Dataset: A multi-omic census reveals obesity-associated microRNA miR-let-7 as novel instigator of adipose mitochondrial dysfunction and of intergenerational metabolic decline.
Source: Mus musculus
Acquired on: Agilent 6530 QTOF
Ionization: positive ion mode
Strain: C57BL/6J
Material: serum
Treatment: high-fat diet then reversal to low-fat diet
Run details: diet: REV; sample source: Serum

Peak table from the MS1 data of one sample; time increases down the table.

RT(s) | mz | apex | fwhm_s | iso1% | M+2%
57 | 906.538 | 8.1e2 | 2 | - | -
57 | 579.689 | 7.6e2 | 3 | - | -
57 | 788.633 | 7.5e2 | 5 | - | -
57 | 864.553 | 7.3e2 | 2 | - | -
57 | 566.577 | 7.2e2 | 3 | - | -
57 | 494.843 | 4.1e3 | 4 | - | -
57 | 254.823 | 3.6e3 | 5 | - | -
57 | 378.926 | 3.4e3 | 6 | - | -
57 | 314.781 | 2.5e3 | 8 | - | -
57 | 312.783 | 1.8e3 | 7 | - | -
57 | 164.029 | 1.8e3 | 3 | - | -
57 | 97.029 | 1.6e3 | 2 | - | -
57 | 74.062 | 1.5e3 | 2 | - | -
57 | 227.944 | 1.5e3 | 6 | - | -
57 | 151.047 | 1.5e3 | 3 | - | -
57 | 345.859 | 1.3e3 | 3 | - | -
57 | 214.059 | 1.2e3 | 4 | - | -
57 | 390.708 | 1.2e3 | 9 | - | -
57 | 330.750 | 1.2e3 | 2 | - | -
57 | 287.901 | 1.1e3 | 4 | - | -
57 | 158.041 | 9.7e2 | 3 | - | -
57 | 546.620 | 9.5e2 | 3 | - | -
57 | 492.647 | 9.2e2 | 4 | - | -
57 | 306.956 | 9.0e2 | 3 | - | -
57 | 350.050 | 8.9e2 | 2 | - | -
57 | 101.071 | 8.9e2 | 2 | - | -
57 | 862.559 | 8.4e2 | 3 | - | -
57 | 450.663 | 8.4e2 | 5 | - | -
57 | 550.801 | 7.8e2 | 4 | - | -
57 | 401.817 | 7.6e2 | 3 | - | -
57 | 902.557 | 7.6e2 | 3 | - | -
57 | 904.547 | 7.5e2 | 3 | - | -
57 | 519.735 | 7.4e2 | 3 | - | -
58 | 376.928 | 4.1e3 | 4 | - | -
58 | 245.075 | 3.5e3 | 3 | - | -
58 | 102.056 | 2.6e3 | 2 | - | -
58 | 126.022 | 2.3e3 | 4 | - | -
58 | 127.039 | 2.3e3 | 2 | - | -
58 | 85.030 | 2.2e3 | 2 | - | -
58 | 220.039 | 1.8e3 | 3 | - | -
58 | 159.076 | 1.5e3 | 1 | - | -
58 | 98.984 | 1.5e3 | 2 | - | -
58 | 186.073 | 1.3e3 | 6 | - | -
58 | 510.820 | 1.2e3 | 2 | - | -
58 | 408.008 | 1.0e3 | 3 | - | -
58 | 192.030 | 9.6e2 | 6 | - | -
58 | 109.029 | 9.5e2 | 3 | - | -
58 | 552.801 | 7.8e2 | 3 | - | -
58 | 508.626 | 7.6e2 | 2 | - | -
58 | 441.076 | 7.5e2 | 3 | - | -
58 | 69.036 | 7.0e2 | 1 | - | -
58 | 137.070 | 3.2e3 | 2 | - | -
58 | 254.825 | 3.1e3 | 7 | - | -
58 | 320.131 | 1.7e3 | 2 | - | -
58 | 380.926 | 1.5e3 | 4 | - | -
58 | 263.075 | 1.5e3 | 17 | - | -
58 | 388.712 | 1.3e3 | 4 | - | -
58 | 610.758 | 1.2e3 | 3 | - | -
58 | 270.798 | 9.3e2 | 8 | - | -
58 | 107.967 | 7.8e2 | 3 | - | -
58 | 496.839 | 2.9e3 | 7 | - | -
58 | 212.840 | 1.5e3 | 9 | - | -
58 | 163.059 | 1.1e3 | 3 | - | -
58 | 434.693 | 1.1e3 | 8 | - | -
58 | 102.089 | 1.0e3 | 2 | - | -
58 | 334.940 | 1.0e3 | 5 | - | -
58 | 235.164 | 9.6e2 | 4 | - | -
58 | 564.587 | 9.4e2 | 6 | - | -
58 | 428.702 | 8.5e2 | 9 | - | -
58 | 163.219 | 8.3e2 | 3 | - | -
58 | 125.020 | 7.6e2 | 5 | - | -
58 | 784.447 | 7.5e2 | 4 | - | -
59 | 76.077 | 1.9e3 | 2 | - | -
59 | 323.005 | 1.8e3 | 3 | - | -
59 | 301.173 | 1.7e3 | 2 | - | -
59 | 323.219 | 1.4e3 | 2 | - | -
59 | 204.149 | 1.4e3 | 3 | - | -
59 | 316.778 | 1.4e3 | 8 | - | -
59 | 330.754 | 1.3e3 | 6 | - | -
59 | 272.795 | 1.2e3 | 9 | - | -
59 | 332.754 | 7.3e2 | 7 | - | -
59 | 798.412 | 7.3e2 | 6 | - | -
59 | 200.069 | 2.2e3 | 3 | - | -
59 | 121.193 | 1.8e3 | 2 | - | -
59 | 103.040 | 1.5e3 | 12 | - | -
59 | 493.040 | 1.2e3 | 4 | - | -
59 | 370.741 | 1.2e3 | 6 | - | -
59 | 357.247 | 6.9e2 | 4 | - | -
59 | 320.229 | 3.0e3 | 2 | - | -
59 | 449.076 | 1.8e3 | 4 | - | -
59 | 510.815 | 8.7e2 | 4 | - | -
59 | 131.081 | 8.4e2 | 3 | - | -
59 | 239.161 | 7.7e2 | 2 | - | -
59 | 271.971 | 6.9e2 | 2 | - | -
59 | 561.763 | 6.7e2 | 1 | - | -
59 | 83.022 | 3.7e3 | 5 | - | -
59 | 427.094 | 3.1e3 | 3 | 20 | -
59 | 315.164 | 1.4e3 | 1 | - | -
59 | 471.060 | 1.4e3 | 4 | - | -
59 | 295.160 | 1.1e3 | 2 | - | -
